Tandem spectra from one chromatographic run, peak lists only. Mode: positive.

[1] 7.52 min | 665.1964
102.0663 347
117.0905 133
124.0797 506
131.0696 55
133.0852 999
134.0878 62
144.0764 181
146.0933 303
155.0988 237
166.0901 222
168.1066 235
175.0965 53
177.1120 648
188.1030 185
190.1195 97
199.1249 185
210.1162 197
212.1322 71
221.1389 260
232.1292 97
243.1515 95
254.1421 119
265.1645 126
298.1692 51
309.1915 69
355.2696 472
356.2737 94
663.5751 55

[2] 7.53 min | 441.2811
102.0666 131
116.0693 339
133.0830 213
151.9806 120
152.9900 140
157.0628 187
158.0912 145
197.0398 120
201.0977 174
210.0671 126
211.0737 240
239.1064 739
240.1086 169
243.0475 819
244.0494 217
254.1298 527
255.1310 194
269.0611 149
271.0774 226
286.1030 999
287.1049 169
296.2196 126
302.0421 170
317.0650 543
318.0695 120
319.0674 140
381.2499 897
382.2542 290

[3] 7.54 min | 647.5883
102.0662 496
117.0900 105
124.0796 533
131.0690 50
133.0850 999
134.0880 55
144.0766 168
146.0930 358
155.0980 263
166.0897 163
168.1070 194
175.0954 47
177.1120 692
188.1030 144
190.1196 88
199.1248 206
210.1164 96
212.1323 51
221.1381 305
232.1297 95
243.1513 111
254.1431 65
265.1645 174
276.1566 43
287.1750 42
309.1909 60
355.2689 191
356.2730 37

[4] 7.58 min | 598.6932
102.0663 475
117.0900 93
124.0797 524
131.0696 69
133.0851 999
134.0879 60
144.0756 113
146.0929 406
155.0982 283
166.0900 144
168.1071 185
175.0966 44
177.1121 616
178.1164 30
188.1032 96
190.1199 100
199.1254 194
210.1156 84
212.1331 57
221.1382 326
232.1289 56
243.1512 148
254.1421 40
265.1644 142
287.1765 41
309.1792 322
310.1814 64
321.0363 33

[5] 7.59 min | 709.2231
102.0660 338
117.0901 118
124.0798 413
131.0693 83
133.0851 999
134.0887 80
144.0764 228
146.0929 247
155.0982 222
166.0897 311
168.1064 190
175.0958 59
177.1119 521
188.1026 197
190.1192 63
199.1260 154
210.1158 233
221.1196 66
221.1385 344
232.1300 155
243.1512 126
251.0484 89
254.1426 114
265.1450 97
265.1639 114
276.1555 55
309.1900 91
707.5988 80

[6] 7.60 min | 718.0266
102.0662 355
117.0906 111
124.0795 343
133.0851 999
144.0764 236
146.0930 366
155.0983 162
166.0892 227
168.1058 120
175.0956 43
177.1124 540
188.1030 197
190.1194 83
199.1248 164
210.1152 141
219.1221 49
221.1385 263
232.1285 126
243.1516 97
251.0479 110
254.1426 112
265.1642 104
276.1541 81
279.8180 52
299.1654 119
301.8426 54
309.1911 65
405.2923 48

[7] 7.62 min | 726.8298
102.0662 337
117.0899 157
124.0798 449
131.0696 87
133.0852 999
134.0888 91
144.0762 246
146.0927 353
155.0983 272
166.0894 275
168.1067 188
175.0967 58
177.1123 643
178.1151 59
188.1027 207
190.1196 111
199.1253 142
210.1154 174
221.1383 353
232.1297 143
243.1516 176
251.0471 76
254.1425 101
265.1647 165
276.1563 53
309.1905 67
405.2958 107
725.2125 70

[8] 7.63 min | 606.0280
102.0661 493
111.0721 36
113.0581 26
117.0898 96
124.0795 601
131.0693 83
133.0850 999
134.0882 60
144.0763 101
146.0930 391
155.0985 341
166.0906 119
168.1063 201
175.0963 47
177.1120 553
178.1157 43
188.1030 124
190.1202 108
193.1108 28
199.1256 209
210.1160 98
212.1323 35
221.1384 290
232.1288 64
243.1508 115
254.1422 51
265.1642 107
309.1913 59

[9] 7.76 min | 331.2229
95.0841 169
97.0635 93
97.1007 157
98.0230 109
100.9667 143
105.0683 206
107.0846 219
110.0342 104
116.0337 258
133.0600 868
139.0514 100
152.0555 313
163.1447 93
181.1585 85
216.1115 112
256.0360 131
268.1224 112
271.0600 117
278.0569 91
285.0785 224
295.0591 90
296.0667 91
297.0714 89
298.1316 158
299.0547 999
300.0589 192
314.0757 126
329.1020 668

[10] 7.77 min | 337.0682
95.0842 139
104.0332 123
104.0492 88
108.0779 129
113.0939 98
114.0899 147
123.1144 94
128.0628 74
129.0669 202
131.0480 100
133.0999 129
136.0372 72
136.0589 100
142.0701 84
144.0803 259
152.0558 811
153.0846 78
154.0542 72
154.9399 94
163.0210 131
168.0848 96
184.0752 121
188.0669 76
212.0697 999
278.2508 278
280.1146 102
296.2580 286
334.2240 116

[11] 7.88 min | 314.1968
95.0844 135
97.0996 51
128.1173 153
129.1013 84
183.0442 58
198.0674 122
211.0391 110
213.0533 52
225.0558 52
226.0625 218
239.0339 92
240.0392 67
253.0496 91
254.0574 919
255.0616 180
257.0435 170
269.0426 59
270.0529 161
271.0596 602
272.0657 99
280.2636 103
282.0520 999
283.0565 272
284.0562 52
298.2736 133
299.0545 81
300.0629 356
301.0662 89

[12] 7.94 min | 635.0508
102.0662 684
111.0717 58
113.0587 48
115.0749 29
117.0899 117
124.0797 613
131.0695 62
133.0850 999
134.0889 59
144.0766 192
146.0930 319
155.0990 140
159.1021 26
166.0900 126
168.1067 87
175.0948 29
177.1122 389
178.1156 25
188.1030 84
190.1202 52
193.1115 23
199.1244 61
210.1161 48
221.1384 85
232.1299 38
254.1412 35
337.0681 211
338.0716 39

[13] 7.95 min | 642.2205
102.0661 529
115.0742 42
117.0900 210
124.0796 663
131.0690 80
133.0853 999
134.0880 54
144.0762 88
146.0933 459
155.0984 318
166.0898 164
168.1073 247
175.0960 54
177.1120 668
178.1163 44
188.1032 133
190.1202 125
199.1252 203
210.1166 90
212.1329 66
221.1383 335
232.1297 70
243.1510 130
254.1426 71
265.1651 166
309.1906 85
337.0673 52
338.0724 69

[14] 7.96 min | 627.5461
102.0660 747
111.0720 77
113.0579 40
115.0736 54
117.0895 134
124.0795 585
131.0692 80
133.0852 999
134.0891 39
144.0763 164
146.0930 330
155.0979 120
159.1014 46
166.0901 77
168.1065 114
177.1125 281
188.1030 70
190.1213 41
199.1238 45
210.1160 47
221.1401 65
232.1295 47
265.1629 39
477.2210 39
477.7220 38
623.3882 734
624.3917 629
625.3948 167

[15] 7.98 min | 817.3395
102.0658 396
117.0903 208
124.0803 257
133.0852 999
134.0882 117
135.0906 192
144.0760 136
146.0932 314
155.0979 135
166.0894 167
168.1075 147
177.1121 529
188.1034 113
210.1147 84
213.1593 155
221.1393 139
227.1754 117
232.1279 91
248.1761 204
276.1689 218
326.2441 122
389.2544 185
488.3228 85
573.4095 167
574.4144 101
601.4083 159
602.4130 83
817.3409 150

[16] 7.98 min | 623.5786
102.0662 642
106.0631 38
113.0596 47
115.0744 50
117.0904 146
124.0801 573
131.0680 58
133.0853 999
134.0886 36
135.0926 49
144.0762 171
146.0938 293
155.0991 53
166.0901 117
168.1067 62
177.1124 330
188.1023 73
190.1199 54
199.1244 34
210.1157 72
221.1377 86
254.1417 34
323.0528 60
329.1877 55
338.1902 43
477.2196 52
595.3945 73
620.3823 66

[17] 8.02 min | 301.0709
105.0682 31
106.0638 193
118.0639 364
119.0679 39
128.0607 35
135.0909 999
136.0935 96
184.0514 44
185.1648 151
189.1382 51
200.0463 21
203.1545 51
212.0479 126
213.1594 42
215.0315 21
228.0427 32
240.0415 68
243.0282 29
248.1750 93
256.0375 53
257.0438 35
258.0515 38
268.0367 218
269.0410 46
285.0404 37
286.0470 382
287.0500 66
301.0712 229

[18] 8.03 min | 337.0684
105.0296 78
106.0646 999
107.0650 191
114.0912 109
117.0704 115
131.0001 67
131.0488 153
133.0065 67
135.0905 78
144.0652 87
146.0580 104
149.0188 80
166.1319 73
184.0666 84
201.0309 84
206.1855 78
208.0982 73
211.0825 73
213.1134 69
217.0768 67
221.1051 75
262.9202 69
282.1362 80
283.0599 71
287.2028 71
306.1792 75
321.1326 69
329.1867 471

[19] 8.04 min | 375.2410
106.0640 127
112.0846 118
114.0977 96
115.0540 75
117.0695 88
119.0853 94
129.0597 110
129.0689 134
129.0993 105
130.0851 92
131.0466 114
132.0482 99
132.9579 79
170.0957 99
173.0585 804
186.0101 75
191.0337 81
193.0420 72
195.0017 88
199.0768 123
200.1181 83
201.0557 999
205.0847 75
312.7010 99
331.1377 116
338.1922 92
371.2394 175
371.3087 81

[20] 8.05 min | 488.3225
99.0445 79
102.0665 840
103.0547 72
111.0695 119
115.0830 70
117.0900 94
120.0772 118
124.0795 673
131.0279 78
131.0720 96
133.0847 999
135.0900 183
138.0309 154
144.0762 305
145.0156 72
146.0939 255
151.0578 67
155.0976 136
157.0613 70
160.0462 75
166.0897 122
168.1069 78
174.0734 83
175.0968 82
177.1115 333
213.1611 103
317.0372 76
381.1941 66

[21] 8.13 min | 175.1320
95.0178 117
96.9632 87
97.0393 130
98.9705 104
100.0741 104
101.9478 130
103.0514 238
107.0475 134
107.0836 91
108.0874 143
114.9468 108
115.0540 562
115.9399 99
116.9756 104
117.0696 982
118.0707 104
126.1008 121
127.0515 108
128.0600 999
128.1030 130
128.9512 108
129.0672 277
131.0455 91
132.0746 91
141.0709 87
144.0784 91
150.0474 95
155.0594 104

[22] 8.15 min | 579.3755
99.0784 31
102.0663 833
103.0705 24
111.0711 36
113.0574 20
115.0738 47
117.0899 144
124.0793 633
131.0687 40
133.0850 999
134.0890 56
142.0910 23
144.0761 124
146.0928 289
155.0982 186
159.1007 21
166.0899 69
168.1066 91
171.1121 21
175.0951 31
177.1119 337
188.1028 58
190.1210 35
199.1250 45
210.1161 45
221.1381 77
232.1301 26
241.1214 25

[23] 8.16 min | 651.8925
99.0789 86
102.0662 476
111.0711 46
115.0736 46
117.0896 204
124.0799 687
131.0700 57
133.0852 999
134.0883 55
146.0938 429
155.0983 334
166.0914 97
168.1065 218
175.0959 70
177.1124 654
190.1193 146
199.1258 209
210.1157 47
221.1373 368
241.1220 50
243.1517 129
265.1648 155
287.1754 46
309.1910 73
637.2139 36
649.8696 116
650.1187 110
650.3723 76

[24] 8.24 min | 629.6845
99.0794 35
102.0663 637
103.0693 30
111.0717 37
113.0587 53
115.0746 51
117.0901 134
124.0796 714
131.0688 79
133.0849 999
134.0897 51
144.0761 150
146.0927 375
155.0982 149
159.1025 36
166.0902 152
168.1076 127
171.1005 29
175.0970 49
177.1125 374
178.1158 30
188.1040 67
193.1140 30
199.0973 32
210.1162 43
221.1381 75
232.1309 34
325.1819 108

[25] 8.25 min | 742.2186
99.0791 165
102.0660 446
113.0594 58
115.0735 79
117.0897 195
124.0794 360
131.0696 136
133.0849 999
134.0883 54
144.0763 332
146.0934 255
155.0974 90
166.0905 194
168.1062 92
177.1124 357
178.1127 59
188.1027 158
199.1245 79
204.0709 43
210.1186 55
221.1371 44
232.1296 58
254.1404 124
325.1818 63
737.9233 75
738.1790 65
738.4222 86
738.6695 48

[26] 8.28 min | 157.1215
95.0470 78
100.9417 66
102.0437 60
103.0540 87
105.0437 162
115.0537 707
116.0578 101
117.0546 120
126.0461 135
127.0530 783
128.0615 999
129.0444 51
129.0685 514
130.0694 66
139.0550 59
139.0838 47
141.0710 41
142.0777 56
143.0708 80
144.0802 151
145.0634 213
146.0676 57
151.0552 51
152.0623 482
153.0696 717
154.0753 401
155.0594 434
155.0845 491

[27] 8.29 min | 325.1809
103.0528 60
115.0532 68
117.0690 563
118.0720 38
120.0799 999
121.0829 87
131.0842 51
149.0578 22
166.0859 220
167.0891 22
325.1813 118

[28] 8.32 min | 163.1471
95.0481 235
99.0005 295
103.0522 371
106.0771 204
107.0308 204
107.0833 235
107.9508 235
108.0664 295
109.0441 235
113.9772 257
115.0534 999
116.0583 530
117.0567 303
117.0678 538
120.0803 439
123.0063 220
128.0607 530
129.0679 833
132.0811 220
139.0533 696
143.0735 681
144.0802 885
146.1021 220
152.0620 272
153.0675 515
153.0950 204
154.0735 235
155.0839 379

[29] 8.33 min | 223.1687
95.0472 261
97.0668 189
103.0540 307
104.0550 163
105.0678 999
106.0708 235
107.0464 183
107.0866 176
119.0549 229
120.0813 268
121.0678 202
122.0637 202
131.0718 202
132.9780 170
136.9246 196
141.0695 222
148.0776 170
153.0589 235
155.0857 274
158.0481 176
165.0015 248
179.0380 215
181.0651 261
190.0157 183
199.0133 222
204.0867 202
207.0988 183
213.0518 196

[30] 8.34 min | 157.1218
95.0481 52
102.0450 151
103.0540 63
105.0435 73
106.9904 54
115.0533 781
116.0588 308
116.0786 41
116.9762 86
117.0560 43
117.0694 130
125.0018 41
126.0457 165
127.0532 498
128.0614 999
129.0430 65
129.0677 629
130.0747 72
139.0500 39
141.0683 94
143.0781 49
144.0816 152
145.0643 150
152.0618 483
153.0694 725
154.0755 455
155.0600 682
155.0842 584

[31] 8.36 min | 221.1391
97.9664 116
101.0601 127
103.0520 127
105.0438 99
105.0688 999
107.0507 86
110.9857 99
113.9609 106
114.0503 157
115.0521 150
116.0477 103
117.0691 233
119.0469 99
120.0823 110
121.0700 99
128.0603 168
129.0654 161
135.0406 92
136.0851 96
141.0708 140
142.0750 120
143.0858 113
152.0604 89
153.0704 250
155.0865 260
161.1037 99
165.1664 116
189.0590 103

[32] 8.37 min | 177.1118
103.0547 90
115.0527 962
116.0364 81
116.0570 130
117.0698 445
118.0714 95
127.0546 165
128.0613 999
129.0412 59
129.0676 517
130.0668 56
131.0490 71
135.0904 75
139.0533 89
141.0696 170
143.0824 114
149.1042 58
151.0532 78
152.0610 430
153.0687 814
154.0755 241
155.0594 470
155.0850 831
156.0896 185
158.0975 129
163.0522 72
164.0629 86
165.0710 449

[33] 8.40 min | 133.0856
102.0453 80
103.0524 136
105.0455 82
105.0686 118
113.0378 25
115.0534 119
119.0354 21
126.0455 80
127.0533 168
128.0034 21
128.0611 999
129.0653 247
131.0467 21

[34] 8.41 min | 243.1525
98.0589 37
103.0533 100
105.0686 999
106.0724 73
107.0480 93
109.0266 36
115.0531 66
117.0692 57
120.0802 62
122.0943 37
135.0434 89
141.0697 52
143.0825 51
152.0613 66
153.0694 53
154.0745 48
155.0600 33
155.0851 32
163.0769 34
165.0696 90
166.0754 45
167.0840 42
177.0706 32
183.0819 48
211.0750 97
212.0813 129
213.0874 40
240.1018 97

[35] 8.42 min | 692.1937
99.0791 63
102.0662 694
111.0722 52
113.0589 61
115.0743 58
117.0901 220
124.0797 632
131.0694 67
133.0848 999
134.0891 71
144.0763 221
146.0925 265
155.0954 113
157.1233 41
166.0903 259
168.1075 102
177.1120 405
178.1106 55
183.0799 207
188.1031 150
190.1209 48
193.1091 50
199.1258 55
200.1213 52
210.1165 97
221.1379 115
232.1293 74
254.1431 68

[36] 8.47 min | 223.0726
95.0473 177
96.0806 270
98.0598 283
103.0531 519
105.0321 230
105.0691 999
107.0472 342
108.0500 177
108.0780 184
110.9961 184
111.0646 223
112.9903 191
114.9939 204
115.0536 197
117.0711 375
120.0024 664
123.0641 177
132.0473 263
134.1156 250
135.0416 256
139.0224 191
155.0812 335
156.0918 191
169.0579 289
171.0206 329
179.1009 237
181.1008 381
195.1146 289

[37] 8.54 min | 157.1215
95.0509 187
100.0761 93
105.0452 335
106.9907 225
107.9495 110
115.0443 181
115.0571 214
116.0565 220
116.9759 401
117.0555 489
117.9347 132
118.0721 104
123.0114 115
126.0449 187
127.0533 170
128.0618 999
129.0652 395
130.0687 203
132.0799 181
139.0410 121
143.0785 176
144.0790 642
145.0631 148
148.0417 137
151.0537 93
153.0695 313
155.0596 631
155.0821 170

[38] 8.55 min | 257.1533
105.0691 68
109.0643 49
111.0430 281
115.0531 368
116.0574 41
117.0692 565
118.0725 85
121.0281 73
127.0732 57
128.0612 208
129.0687 219
131.0850 61
141.0682 52
145.0643 69
153.0915 41
155.0611 59
155.0832 61
156.0791 53
157.0650 224
169.1015 47
170.0966 41
171.0812 53
183.0907 122
226.0867 398
227.0880 88
254.0811 999
255.0835 182
257.1525 305

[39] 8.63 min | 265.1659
97.9664 341
105.0686 333
106.0718 171
113.0696 112
115.9865 125
122.0950 175
125.9859 142
127.0561 121
128.0622 121
129.0673 366
130.0724 179
131.0491 225
132.0018 187
135.0865 125
147.0420 137
150.0902 379
154.0619 117
156.0965 175
157.0836 275
178.0792 162
183.0919 999
184.0953 304
194.9601 196
210.9577 117
224.0837 142
225.0903 191
261.1379 162
262.1412 142

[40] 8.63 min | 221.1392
95.0827 68
98.0565 65
99.0186 72
103.0193 56
105.0690 999
109.0631 61
113.9613 75
118.9396 65
122.1006 98
124.0078 63
126.9672 70
131.0472 93
133.0154 70
140.0627 65
142.0756 100
144.9259 91
154.0153 61
155.0068 72
158.0016 61
158.9222 58
164.0078 70
165.0520 79
165.0708 79
172.0268 102
177.0247 75
178.1307 79
190.0375 61
204.0105 63

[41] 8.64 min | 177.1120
95.0481 70
103.0526 161
105.0700 178
107.0482 64
110.0960 94
111.0792 87
112.9691 80
115.0541 432
116.9661 70
117.0684 999
120.9513 191
128.0610 519
129.0659 161
130.0676 64
131.0508 117
134.9885 64
136.0939 67
138.0762 70
138.9634 87
143.0009 70
148.1098 64
154.0910 67
155.0589 84
156.9749 97
161.1040 70
166.0765 70
167.0595 84
167.9141 70

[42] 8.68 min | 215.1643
97.0867 132
98.0586 666
99.0806 128
100.0735 150
102.9506 160
104.0528 141
105.0421 201
105.0686 999
109.0989 283
112.0247 237
115.1057 146
117.0556 141
117.0708 205
129.9700 205
132.9015 132
133.0111 160
141.0684 155
145.0702 132
147.0423 132
154.0706 287
155.0765 242
158.0599 192
158.0850 210
167.0622 196
175.0342 255
176.9728 155
178.1368 182
211.1432 228

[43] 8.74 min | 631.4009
99.0792 88
102.0662 777
111.0712 49
115.0745 63
117.0901 178
124.0798 473
131.0692 75
133.0850 999
134.0896 62
144.0762 259
146.0930 292
155.0983 186
157.1201 56
159.1009 47
166.0898 188
168.1061 97
175.0977 40
177.1127 395
188.1037 112
190.1193 53
199.1256 37
210.1160 84
221.1375 76
232.1299 51
265.1656 40
327.1959 612
328.1994 147
627.3591 44

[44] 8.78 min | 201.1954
103.0518 107
105.0464 82
106.9918 121
107.0122 99
114.0778 85
115.0543 288
116.9764 189
117.0677 154
117.9334 96
128.0609 321
129.0650 102
131.0464 82
131.0841 145
133.9886 85
141.0682 189
141.1362 121
148.0846 85
150.0417 115
151.0556 165
152.0611 999
153.0685 577
154.0721 225
165.0702 102
169.0639 159
181.0630 230
198.0650 148
199.0738 335
201.1966 263

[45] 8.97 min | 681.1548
99.0793 42
102.0659 730
111.0711 50
113.0580 52
115.0747 82
117.0895 356
124.0800 511
131.0697 38
133.0850 999
134.0879 74
144.0758 164
146.0936 265
155.0982 146
157.1216 44
166.0897 124
168.1064 115
175.1340 30
177.1125 367
188.1030 95
190.1189 70
199.1263 72
210.1165 33
221.1384 148
232.1292 42
243.1520 39
254.1439 40
367.0780 209
437.1937 36

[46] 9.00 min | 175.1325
95.0134 144
96.9941 358
97.0747 144
97.9351 139
97.9903 102
100.0840 118
103.0570 160
105.0331 155
106.0650 112
110.0208 112
113.9773 107
115.0526 550
116.0626 107
117.0533 155
117.0703 999
118.0546 107
118.0723 160
124.9638 112
128.0617 630
128.0864 102
129.0700 123
130.0070 123
138.0357 107
141.0696 118
145.0646 155
155.0609 331
155.1155 128
159.0888 123

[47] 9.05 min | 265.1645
95.0844 215
96.0874 131
97.0986 151
97.9657 289
98.9814 212
103.0527 303
105.0681 568
107.0835 999
115.0544 138
116.9853 182
117.0565 178
117.0684 161
119.0834 242
124.0744 151
124.9993 928
129.0685 121
135.0779 417
136.0811 135
136.9292 225
136.9886 205
138.9917 124
156.0716 256
175.0424 155
179.9915 131
183.0915 326
184.0970 434
195.0622 209
257.0881 128

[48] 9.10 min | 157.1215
97.9921 137
99.0541 81
100.9416 400
103.0528 225
105.0465 262
106.9918 556
115.0547 412
115.9623 219
116.9773 325
117.0572 362
117.1512 87
120.9527 106
121.0479 119
123.0885 231
126.0418 81
128.0607 150
128.9519 162
129.0728 100
130.0669 169
130.9859 112
131.9727 112
141.0684 119
143.0726 443
144.0805 999
145.0664 119
146.0691 194
153.0703 144
155.0565 175

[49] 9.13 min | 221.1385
95.0477 364
103.0539 211
105.0699 999
106.0708 446
107.0466 194
117.9882 130
119.0433 216
119.9968 153
121.0982 162
122.0929 144
128.0244 140
133.0623 158
138.9099 135
141.9326 140
145.0015 320
145.8551 158
146.0601 135
147.0287 158
148.0177 144
153.0208 158
154.0143 144
159.0259 144
161.0601 135
161.1075 185
168.0048 175
173.0143 130
178.1214 144
200.0095 140

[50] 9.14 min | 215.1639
95.0804 137
97.9773 110
98.0593 239
98.1029 230
99.0834 110
103.0555 181
105.0437 124
105.0693 999
107.0595 155
112.0328 137
112.9546 110
129.0051 164
133.9637 133
139.1319 128
143.0731 115
147.0250 146
147.1207 124
148.9826 119
152.0622 212
154.0716 340
156.9740 146
158.1923 155
163.0168 133
165.0670 248
166.0774 168
172.0178 150
174.0957 128
185.0028 133

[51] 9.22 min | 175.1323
96.8924 118
98.9731 98
102.9472 113
103.0528 190
104.9946 108
105.0480 149
107.0298 129
113.0704 98
115.0512 211
116.9746 144
117.0682 999
119.0343 98
124.0696 129
126.9575 180
128.0620 633
129.0650 227
130.0686 283
131.0504 108
131.0624 170
131.0860 144
132.0786 160
141.0640 108
143.0787 160
145.0738 103
154.9065 180
158.0969 180
159.0999 124
165.0638 227

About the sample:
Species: Photorhabdus or Xenorhabdus
Instrument: impact
Preparation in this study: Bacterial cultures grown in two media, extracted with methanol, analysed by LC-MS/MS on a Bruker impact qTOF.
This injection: material: bacterial culture extract; extract: methanol; method: Bruker impact qTOF LC-MS/MS
Dataset: PhotoXeno Thai screen
Repository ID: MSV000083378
